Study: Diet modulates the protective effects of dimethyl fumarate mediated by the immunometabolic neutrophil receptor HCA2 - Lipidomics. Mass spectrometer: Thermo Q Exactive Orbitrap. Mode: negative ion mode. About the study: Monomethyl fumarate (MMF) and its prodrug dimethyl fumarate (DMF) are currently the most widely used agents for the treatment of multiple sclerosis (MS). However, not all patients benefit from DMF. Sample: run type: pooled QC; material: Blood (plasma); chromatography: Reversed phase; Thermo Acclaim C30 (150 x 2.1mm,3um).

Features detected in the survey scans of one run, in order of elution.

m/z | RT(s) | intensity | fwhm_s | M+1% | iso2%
677.554 | 1040 | 3.4e5 | 11 | 46 | 14
780.636 | 1040 | 2.1e5 | 11 | 43 | -
828.547 | 1040 | 1.2e5 | 10 | 38 | -
960.830 | 1040 | 8.6e4 | 7 | 62 | 29
726.664 | 1040 | 6.8e4 | 10 | 60 | -
1120.720 | 1040 | 6.6e4 | 11 | 78 | -
812.701 | 1040 | 6.3e4 | 9 | - | -
794.555 | 1040 | 4.3e4 | 10 | - | -
894.662 | 1040 | 4.2e4 | 10 | - | -
796.583 | 1040 | 4.1e4 | 9 | - | -
848.624 | 1040 | 4.0e4 | 9 | - | -
822.641 | 1040 | 3.8e4 | 10 | - | -
796.522 | 1041 | 1.7e5 | 10 | 41 | 93
779.540 | 1041 | 1.2e5 | 10 | 56 | -
769.511 | 1041 | 1.1e5 | 12 | 66 | 38
762.529 | 1041 | 9.4e4 | 10 | 56 | -
762.561 | 1041 | 7.2e4 | 10 | 50 | -
928.800 | 1041 | 6.1e4 | 10 | 68 | -
1078.748 | 1041 | 6.0e4 | 13 | 67 | -
1306.216 | 1041 | 5.1e4 | 6 | - | -
765.562 | 1041 | 4.9e4 | 12 | - | -
716.542 | 1041 | 4.2e4 | 12 | - | -
1010.763 | 1043 | 2.5e5 | 15 | 68 | -
794.597 | 1043 | 1.5e5 | 10 | 61 | -
748.610 | 1043 | 1.3e5 | 8 | 63 | -
724.650 | 1043 | 7.5e4 | 10 | 50 | -
710.633 | 1043 | 4.3e4 | 31 | - | -
714.544 | 1043 | 4.2e4 | 10 | - | -
1084.774 | 1043 | 4.0e4 | 19 | - | -
1072.762 | 1045 | 3.6e4 | 13 | 91 | -
813.690 | 1046 | 1.0e5 | 16 | 51 | 16
664.629 | 1046 | 6.6e4 | 15 | 49 | -
676.399 | 1046 | 6.5e4 | 15 | 55 | 49
648.367 | 1046 | 5.9e4 | 11 | - | -
498.786 | 1046 | 5.6e4 | 13 | - | -
512.802 | 1046 | 5.4e4 | 11 | - | -
686.428 | 1046 | 5.0e4 | 15 | 45 | -
941.700 | 1048 | 2.5e5 | 20 | 57 | 17
1009.688 | 1049 | 1.4e5 | 20 | 62 | 16
836.659 | 1049 | 5.0e4 | 14 | 51 | -
887.696 | 1049 | 4.7e4 | 10 | - | -
1037.783 | 1049 | 4.2e4 | 35 | - | -
870.710 | 1051 | 4.4e5 | 11 | 54 | 15
824.704 | 1051 | 1.6e5 | 11 | 49 | 15
784.627 | 1053 | 1.4e5 | 17 | 48 | -
949.874 | 1053 | 4.6e4 | 8 | - | -
960.750 | 1054 | 7.6e5 | 11 | 61 | 20
1028.736 | 1054 | 1.7e5 | 11 | 62 | 19
605.891 | 1054 | 1.2e5 | 165 | - | -
378.155 | 1054 | 9.4e4 | 14 | - | -
1191.788 | 1054 | 7.9e4 | 24 | 79 | 31
1232.697 | 1054 | 7.2e4 | 9 | 43 | -
704.821 | 1054 | 5.4e4 | 18 | - | -
650.872 | 1054 | 4.0e4 | 25 | - | -
1436.664 | 1054 | 4.0e4 | 9 | - | -
852.616 | 1054 | 3.8e4 | 11 | - | -
766.698 | 1054 | 3.8e4 | 9 | - | -
638.830 | 1054 | 3.6e4 | 14 | - | -
986.763 | 1057 | 4.4e5 | 14 | 71 | -
1123.788 | 1057 | 1.4e5 | 22 | 78 | 33
678.645 | 1057 | 1.2e5 | 12 | 46 | -
673.879 | 1057 | 9.6e4 | 148 | - | -
812.660 | 1057 | 9.4e4 | 11 | 39 | -
1096.723 | 1057 | 8.9e4 | 11 | 61 | -
1054.744 | 1057 | 7.9e4 | 16 | 82 | -
1164.711 | 1057 | 6.9e4 | 11 | 78 | -
1122.736 | 1057 | 5.5e4 | 12 | - | -
1300.683 | 1057 | 5.5e4 | 11 | 73 | -
582.884 | 1057 | 4.9e4 | 16 | - | -
1009.754 | 1057 | 3.8e4 | 14 | - | -
1368.672 | 1057 | 3.7e4 | 9 | - | -
1048.766 | 1060 | 9.0e4 | 14 | 64 | -
900.712 | 1060 | 7.4e4 | 25 | 53 | -
1060.777 | 1060 | 5.4e4 | 18 | 58 | -
1190.722 | 1060 | 4.9e4 | 14 | - | -
1258.710 | 1060 | 3.8e4 | 14 | - | -
834.646 | 1062 | 1.1e5 | 10 | 55 | -
626.364 | 1062 | 6.4e4 | 10 | - | -
982.800 | 1065 | 1.4e5 | 10 | - | -
1149.804 | 1065 | 9.2e4 | 24 | 72 | 34
674.650 | 1065 | 5.0e4 | 8 | 42 | -
1038.865 | 1065 | 4.1e4 | 8 | - | -
922.622 | 1065 | 3.6e4 | 15 | 71 | -
636.634 | 1067 | 4.9e5 | 10 | 48 | 11
786.643 | 1067 | 2.5e5 | 20 | 49 | 15
672.611 | 1067 | 2.4e5 | 10 | 48 | 34
699.630 | 1067 | 1.8e5 | 10 | 48 | -
652.629 | 1067 | 1.1e5 | 10 | 48 | -
720.656 | 1067 | 9.3e4 | 10 | 47 | -
854.632 | 1067 | 5.7e4 | 15 | 59 | -
750.628 | 1067 | 4.5e4 | 8 | - | -
936.749 | 1068 | 6.7e4 | 10 | 52 | -
1009.804 | 1068 | 5.0e4 | 20 | - | -
1008.817 | 1068 | 4.0e4 | 10 | - | -
963.766 | 1070 | 5.3e4 | 19 | - | -
736.687 | 1070 | 4.1e4 | 9 | - | -
1024.770 | 1070 | 4.0e4 | 23 | 50 | -
680.659 | 1074 | 2.9e5 | 13 | 55 | 10
726.665 | 1074 | 2.7e5 | 13 | 42 | 10
836.657 | 1074 | 1.3e5 | 11 | 59 | 19
716.636 | 1074 | 1.0e5 | 13 | 48 | -
1036.776 | 1074 | 5.9e4 | 38 | - | -
743.655 | 1074 | 4.6e4 | 11 | - | -
793.555 | 1077 | 7.2e5 | 10 | 51 | -
783.526 | 1077 | 6.3e5 | 7 | 43 | 37
762.625 | 1077 | 3.9e5 | 11 | 45 | 12
810.537 | 1077 | 3.9e5 | 11 | 45 | 93
808.615 | 1077 | 3.7e5 | 11 | 50 | 18
1344.274 | 1077 | 2.2e5 | 7 | 89 | -
708.653 | 1077 | 2.2e5 | 11 | 39 | 28
1334.247 | 1077 | 2.0e5 | 7 | 113 | 89
776.544 | 1077 | 2.0e5 | 13 | 37 | -
874.693 | 1077 | 1.8e5 | 21 | 52 | 18
942.813 | 1077 | 1.5e5 | 11 | 62 | 39
776.576 | 1077 | 1.4e5 | 13 | 65 | 81
676.398 | 1077 | 1.3e5 | 11 | - | -
686.427 | 1077 | 9.2e4 | 13 | - | -
648.366 | 1077 | 8.7e4 | 15 | - | -
731.559 | 1077 | 6.3e4 | 11 | - | -
392.391 | 1077 | 5.7e4 | 8 | - | -
704.429 | 1077 | 5.4e4 | 15 | - | -
772.666 | 1077 | 4.3e4 | 11 | - | -
929.845 | 1077 | 3.9e4 | 36 | - | -
738.665 | 1079 | 1.7e5 | 11 | 49 | 13
924.711 | 1079 | 9.9e4 | 16 | 56 | 32
728.558 | 1079 | 9.5e4 | 11 | 41 | 82
960.801 | 1079 | 3.6e4 | 16 | - | -
1004.772 | 1081 | 1.5e5 | 10 | 83 | -
1072.759 | 1081 | 3.7e4 | 10 | - | -
884.724 | 1083 | 1.5e5 | 9 | 62 | -
974.763 | 1083 | 4.9e4 | 16 | 46 | 83
758.610 | 1083 | 4.5e4 | 9 | - | -
838.717 | 1083 | 4.2e4 | 9 | - | -
887.728 | 1085 | 1.3e5 | 20 | 50 | -
812.658 | 1085 | 8.4e4 | 10 | 40 | -
859.670 | 1085 | 7.6e4 | 7 | 53 | -
1030.790 | 1085 | 5.6e4 | 13 | 73 | -
890.691 | 1088 | 1.2e5 | 24 | 57 | 18
916.708 | 1090 | 1.9e5 | 21 | 59 | 19
980.776 | 1090 | 8.8e4 | 13 | 53 | 22
984.696 | 1090 | 4.1e4 | 19 | 61 | -
1012.780 | 1094 | 5.0e5 | 12 | 65 | -
1080.766 | 1094 | 1.1e5 | 11 | 60 | -
1148.754 | 1094 | 6.5e4 | 12 | 66 | -
1216.740 | 1094 | 5.4e4 | 11 | 67 | -
1284.726 | 1094 | 3.6e4 | 15 | 92 | -
900.712 | 1096 | 6.6e4 | 23 | - | -
1011.768 | 1096 | 4.4e4 | 17 | - | -
1352.716 | 1096 | 3.7e4 | 13 | 67 | -
686.626 | 1099 | 5.8e5 | 11 | 50 | 36
713.645 | 1099 | 4.9e5 | 11 | 45 | 10
1038.794 | 1099 | 1.2e5 | 19 | 70 | -
666.645 | 1099 | 7.7e4 | 15 | 47 | -
810.633 | 1099 | 7.1e4 | 9 | 51 | -
814.553 | 1099 | 6.8e4 | 9 | 47 | -
764.643 | 1099 | 6.1e4 | 9 | 50 | -
812.555 | 1099 | 5.9e4 | 9 | 52 | -
778.562 | 1099 | 3.8e4 | 9 | - | -
868.745 | 1100 | 1.5e5 | 9 | 68 | -
886.739 | 1100 | 4.1e4 | 10 | - | -
1026.828 | 1100 | 3.6e4 | 12 | 68 | -
740.682 | 1103 | 1.3e5 | 15 | 53 | 15
794.626 | 1105 | 5.4e5 | 12 | 57 | 18
694.676 | 1105 | 1.4e5 | 15 | 47 | -
730.653 | 1105 | 6.0e4 | 17 | 50 | 34
757.672 | 1105 | 3.6e4 | 12 | 38 | -
1151.821 | 1106 | 1.1e5 | 13 | 73 | 27
985.801 | 1106 | 6.0e4 | 15 | - | -
662.650 | 1108 | 5.8e5 | 10 | 45 | 10
698.627 | 1108 | 3.5e5 | 10 | 47 | 34
725.646 | 1108 | 2.7e5 | 10 | 49 | -
1056.767 | 1108 | 2.2e5 | 10 | 64 | 30
1011.818 | 1108 | 1.2e5 | 20 | 58 | -
1124.754 | 1108 | 1.2e5 | 12 | 69 | 30
938.763 | 1108 | 1.1e5 | 12 | 61 | 18
1192.742 | 1108 | 9.9e4 | 12 | 60 | 33
1328.715 | 1108 | 6.8e4 | 12 | 77 | 46
1260.728 | 1108 | 6.8e4 | 14 | 78 | 40
1396.702 | 1108 | 5.1e4 | 17 | 85 | 37
1464.691 | 1108 | 4.6e4 | 18 | 63 | 42
724.686 | 1108 | 4.3e4 | 12 | 38 | -
1532.680 | 1108 | 4.1e4 | 14 | - | -
1037.784 | 1108 | 4.1e4 | 19 | - | -
1014.794 | 1111 | 2.8e5 | 28 | 73 | -
1082.779 | 1111 | 6.2e4 | 26 | 65 | -
967.876 | 1111 | 4.0e4 | 9 | - | -
977.903 | 1112 | 1.0e5 | 9 | 73 | -
844.746 | 1112 | 6.4e4 | 9 | - | -
994.894 | 1112 | 6.0e4 | 9 | - | -
870.762 | 1112 | 4.2e4 | 11 | - | -
1150.765 | 1112 | 3.8e4 | 39 | - | -
1010.842 | 1117 | 2.0e5 | 31 | - | -
782.835 | 1117 | 1.9e5 | 84 | - | -
1078.831 | 1117 | 7.7e4 | 81 | - | -
741.867 | 1117 | 7.2e4 | 146 | - | -
1000.814 | 1117 | 6.7e4 | 86 | - | -
784.833 | 1117 | 6.3e4 | 86 | - | -
743.603 | 1117 | 6.0e4 | 11 | - | -
861.857 | 1117 | 4.9e4 | 81 | - | -
469.915 | 1117 | 4.5e4 | 22 | - | -
945.830 | 1117 | 4.3e4 | 143 | - | -
1200.792 | 1117 | 4.0e4 | 83 | - | -
514.896 | 1117 | 3.7e4 | 19 | - | -
732.876 | 1117 | 3.5e4 | 33 | - | -
714.847 | 1120 | 2.4e5 | 84 | - | -
964.779 | 1120 | 1.3e5 | 21 | 54 | 21
728.863 | 1120 | 1.1e5 | 84 | - | -
648.858 | 1120 | 1.0e5 | 40 | - | -
378.155 | 1120 | 9.1e4 | 17 | - | -
568.843 | 1120 | 5.6e4 | 17 | - | -
632.927 | 1120 | 4.8e4 | 127 | - | -
672.862 | 1120 | 4.4e4 | 29 | - | -
498.786 | 1120 | 3.9e4 | 22 | - | -
663.851 | 1120 | 3.9e4 | 32 | - | -
942.856 | 1123 | 1.5e5 | 101 | 20 | -
918.811 | 1123 | 1.1e5 | 146 | - | -
991.796 | 1123 | 9.5e4 | 34 | - | -
834.853 | 1123 | 6.8e4 | 104 | - | -
1132.803 | 1123 | 6.3e4 | 85 | - | -
877.841 | 1123 | 5.8e4 | 78 | - | -
852.821 | 1123 | 5.2e4 | 102 | - | -
902.841 | 1123 | 5.2e4 | 102 | 36 | -
1068.799 | 1123 | 4.7e4 | 81 | - | -
772.808 | 1123 | 4.4e4 | 81 | - | -
807.885 | 1123 | 4.2e4 | 105 | - | -
908.784 | 1123 | 3.8e4 | 82 | - | -
875.873 | 1123 | 3.6e4 | 83 | - | -
898.830 | 1123 | 3.5e4 | 84 | - | -
1064.816 | 1126 | 1.1e5 | 146 | - | -
986.799 | 1126 | 9.1e4 | 98 | 28 | -
1054.786 | 1126 | 5.7e4 | 100 | - | -
809.855 | 1126 | 5.7e4 | 143 | - | -
1146.820 | 1126 | 5.1e4 | 101 | - | -
814.674 | 1126 | 4.9e4 | 17 | 60 | -
970.829 | 1126 | 4.5e4 | 83 | - | -
920.808 | 1126 | 4.4e4 | 85 | - | -
680.661 | 1129 | 1.5e5 | 11 | 44 | -
710.671 | 1129 | 9.5e4 | 14 | 45 | -
1032.812 | 1129 | 4.7e4 | 14 | 68 | 54
505.502 | 1132 | 1.7e5 | 8 | 32 | -
738.703 | 1134 | 7.2e4 | 10 | 48 | -
1008.808 | 1137 | 3.6e4 | 20 | 59 | -
722.672 | 1139 | 1.6e5 | 14 | 53 | -
676.666 | 1139 | 8.3e4 | 14 | 45 | -
712.643 | 1139 | 4.9e4 | 12 | 55 | -
1040.811 | 1142 | 1.8e5 | 12 | 57 | -
731.603 | 1142 | 5.3e4 | 9 | - | -
1085.801 | 1142 | 5.0e4 | 30 | - | -
1108.798 | 1142 | 3.9e4 | 12 | 67 | -
648.368 | 1143 | 9.2e4 | 27 | 42 | 38
902.728 | 1143 | 4.0e4 | 25 | 60 | -
887.703 | 1146 | 7.8e4 | 10 | 55 | -
1012.729 | 1149 | 4.7e4 | 11 | 60 | -
1176.884 | 1149 | 3.9e4 | 18 | 73 | -
1042.826 | 1151 | 1.0e5 | 28 | 62 | -
820.745 | 1151 | 8.3e4 | 11 | 55 | -
846.760 | 1151 | 5.4e4 | 16 | - | -
918.721 | 1154 | 4.4e4 | 27 | 54 | -
1016.811 | 1157 | 2.8e5 | 30 | 67 | -
966.791 | 1157 | 8.9e4 | 13 | 70 | -
1084.798 | 1157 | 6.8e4 | 30 | - | -
722.707 | 1157 | 5.1e4 | 10 | - | -
768.713 | 1157 | 4.9e4 | 13 | 62 | -
724.686 | 1157 | 4.7e4 | 10 | - | -
1152.786 | 1157 | 4.0e4 | 28 | 86 | -
1013.829 | 1159 | 8.5e4 | 21 | 88 | -
932.827 | 1159 | 8.1e4 | 87 | - | -
822.759 | 1159 | 5.4e4 | 13 | - | -
956.872 | 1159 | 4.9e4 | 84 | - | -
1447.969 | 1159 | 3.9e4 | 16 | 98 | -
996.828 | 1162 | 1.5e5 | 108 | 21 | -
1005.932 | 1162 | 7.4e4 | 8 | - | -
1038.862 | 1162 | 4.6e4 | 11 | 91 | 73
916.857 | 1162 | 3.9e4 | 102 | - | -
892.809 | 1162 | 3.7e4 | 38 | 34 | -
792.864 | 1164 | 4.3e5 | 106 | 14 | 7
806.880 | 1164 | 2.4e5 | 144 | - | -
999.724 | 1164 | 2.3e5 | 11 | 63 | -
874.868 | 1164 | 1.9e5 | 105 | - | -
850.823 | 1164 | 1.3e5 | 118 | - | -
796.851 | 1164 | 9.0e4 | 144 | - | -
766.864 | 1164 | 8.3e4 | 103 | 29 | -
820.895 | 1164 | 7.1e4 | 84 | - | -
992.811 | 1164 | 6.9e4 | 21 | 83 | 39
988.729 | 1164 | 6.4e4 | 14 | 52 | -
837.079 | 1164 | 5.5e4 | 165 | - | -
712.892 | 1164 | 5.3e4 | 86 | - | -
780.880 | 1164 | 4.7e4 | 146 | - | -
1024.860 | 1164 | 4.0e4 | 86 | - | -
1122.774 | 1164 | 3.9e4 | 110 | - | -
905.068 | 1164 | 3.8e4 | 155 | - | -
968.804 | 1164 | 3.7e4 | 19 | - | -
565.558 | 1164 | 3.7e4 | 136 | - | -
724.876 | 1167 | 6.7e5 | 89 | 13 | 5
738.892 | 1167 | 3.2e5 | 121 | 13 | 5
860.852 | 1167 | 3.1e5 | 102 | - | -
928.840 | 1167 | 2.4e5 | 103 | - | -
1018.823 | 1167 | 1.3e5 | 30 | 53 | 23
660.875 | 1167 | 1.2e5 | 100 | - | -
630.888 | 1167 | 1.1e5 | 100 | - | -
698.876 | 1167 | 1.1e5 | 89 | - | -
716.845 | 1167 | 9.2e4 | 84 | - | -
864.839 | 1167 | 8.4e4 | 106 | - | -
752.907 | 1167 | 7.6e4 | 86 | - | -
701.103 | 1167 | 6.7e4 | 78 | - | -
888.884 | 1167 | 6.0e4 | 85 | - | -
644.904 | 1167 | 5.1e4 | 79 | - | -
762.853 | 1167 | 4.9e4 | 108 | - | -
848.868 | 1167 | 4.7e4 | 81 | - | -
626.876 | 1167 | 4.5e4 | 57 | - | -
1086.809 | 1167 | 4.1e4 | 32 | - | -
551.918 | 1167 | 4.1e4 | 65 | - | -
687.894 | 1167 | 3.9e4 | 124 | - | -
700.915 | 1167 | 3.8e4 | 177 | - | -
755.882 | 1167 | 3.6e4 | 104 | - | -
602.915 | 1170 | 5.2e5 | 73 | - | -
452.924 | 1170 | 3.9e5 | 62 | 9 | -
534.927 | 1170 | 3.9e5 | 65 | 10 | -
646.859 | 1170 | 2.8e5 | 100 | 11 | -
384.936 | 1170 | 1.9e5 | 62 | - | -
316.948 | 1170 | 1.8e5 | 62 | - | -
466.939 | 1170 | 1.7e5 | 65 | - | -
616.931 | 1170 | 1.0e5 | 75 | - | -
521.915 | 1170 | 9.8e4 | 68 | - | -
512.879 | 1170 | 8.1e4 | 57 | - | -
684.919 | 1170 | 7.9e4 | 103 | 18 | -
562.900 | 1170 | 7.3e4 | 57 | - | -
769.090 | 1170 | 6.3e4 | 62 | - | -
619.906 | 1170 | 5.2e4 | 100 | - | -
398.952 | 1170 | 4.5e4 | 65 | - | -
578.871 | 1173 | 3.1e5 | 101 | 10 | -
510.882 | 1173 | 2.4e5 | 62 | - | -
1117.893 | 1173 | 4.1e4 | 24 | 57 | -
604.873 | 1173 | 4.1e4 | 72 | - | -
330.964 | 1173 | 4.0e4 | 62 | - | -
638.827 | 1173 | 3.9e4 | 54 | - | -
730.861 | 1173 | 3.6e4 | 88 | - | -
808.841 | 1173 | 3.5e4 | 87 | - | -
636.831 | 1176 | 5.4e4 | 86 | - | -
662.872 | 1176 | 3.7e4 | 99 | - | -
670.904 | 1178 | 3.7e5 | 103 | 13 | -
603.918 | 1178 | 6.6e4 | 62 | 33 | -
442.895 | 1178 | 6.5e4 | 60 | - | -
564.939 | 1178 | 4.9e4 | 163 | - | -
994.825 | 1178 | 4.1e4 | 30 | 83 | -
537.902 | 1181 | 1.2e5 | 109 | - | -
1044.840 | 1181 | 8.9e4 | 36 | 55 | -
830.842 | 1181 | 4.0e4 | 106 | - | -
592.886 | 1183 | 1.1e5 | 70 | 13 | 34
1449.980 | 1183 | 4.6e4 | 17 | 92 | -
694.865 | 1183 | 4.4e4 | 57 | - | -
658.894 | 1183 | 3.7e4 | 107 | - | -
580.868 | 1186 | 9.8e4 | 72 | - | -
524.898 | 1186 | 8.2e4 | 62 | - | -
704.819 | 1186 | 5.1e4 | 51 | - | -
500.854 | 1186 | 4.2e4 | 57 | - | -
595.862 | 1186 | 3.9e4 | 84 | - | -
570.839 | 1186 | 3.8e4 | 57 | - | -
522.916 | 1186 | 3.6e4 | 68 | - | -
533.531 | 1192 | 1.4e5 | 8 | - | -
1070.854 | 1192 | 4.4e4 | 14 | 52 | -
874.791 | 1195 | 5.6e4 | 19 | - | -
1092.904 | 1197 | 2.4e5 | 14 | 76 | 41
976.838 | 1197 | 5.8e4 | 14 | - | -
1066.890 | 1200 | 1.5e5 | 11 | 66 | 34
565.127 | 1200 | 9.2e4 | 90 | - | -
1118.921 | 1200 | 7.3e4 | 14 | - | -
1134.878 | 1200 | 3.7e4 | 11 | 79 | -
686.426 | 1203 | 1.9e5 | 25 | 48 | 9
676.397 | 1203 | 1.9e5 | 19 | 45 | 33
704.429 | 1203 | 1.0e5 | 25 | 48 | 46
714.458 | 1203 | 9.7e4 | 33 | 49 | -
742.489 | 1203 | 6.9e4 | 30 | 42 | -
666.369 | 1203 | 6.4e4 | 25 | 59 | 72
658.395 | 1203 | 6.3e4 | 33 | - | -
700.478 | 1203 | 5.5e4 | 27 | 39 | -
1046.854 | 1203 | 5.4e4 | 27 | 53 | -
732.460 | 1203 | 5.0e4 | 27 | 63 | 40
700.443 | 1203 | 4.8e4 | 27 | 38 | -
598.854 | 1203 | 4.5e4 | 49 | - | -
394.891 | 1203 | 4.2e4 | 52 | - | -
796.743 | 1203 | 4.0e4 | 11 | - | -
770.521 | 1203 | 3.7e4 | 27 | 50 | -
1187.896 | 1205 | 5.8e4 | 22 | 62 | -
666.842 | 1205 | 3.8e4 | 46 | - | -
1119.908 | 1208 | 1.8e5 | 24 | 69 | -
1565.962 | 1208 | 8.1e4 | 27 | 32 | -
1665.957 | 1208 | 7.9e4 | 22 | - | -
1451.995 | 1211 | 4.3e4 | 38 | 97 | -
1002.852 | 1214 | 1.2e5 | 8 | 60 | -
1765.949 | 1214 | 4.5e4 | 19 | - | -
1080.904 | 1216 | 6.7e4 | 8 | 73 | 30
352.854 | 1216 | 5.8e4 | 41 | - | -
428.070 | 1216 | 4.4e4 | 52 | - | -
420.841 | 1216 | 3.9e4 | 44 | - | -
438.099 | 1219 | 6.5e4 | 30 | 23 | -
366.869 | 1219 | 4.4e4 | 25 | - | -
361.163 | 1222 | 7.6e5 | 84 | 20 | 3
978.851 | 1222 | 5.0e5 | 11 | 64 | -
293.176 | 1222 | 1.9e5 | 131 | 18 | -
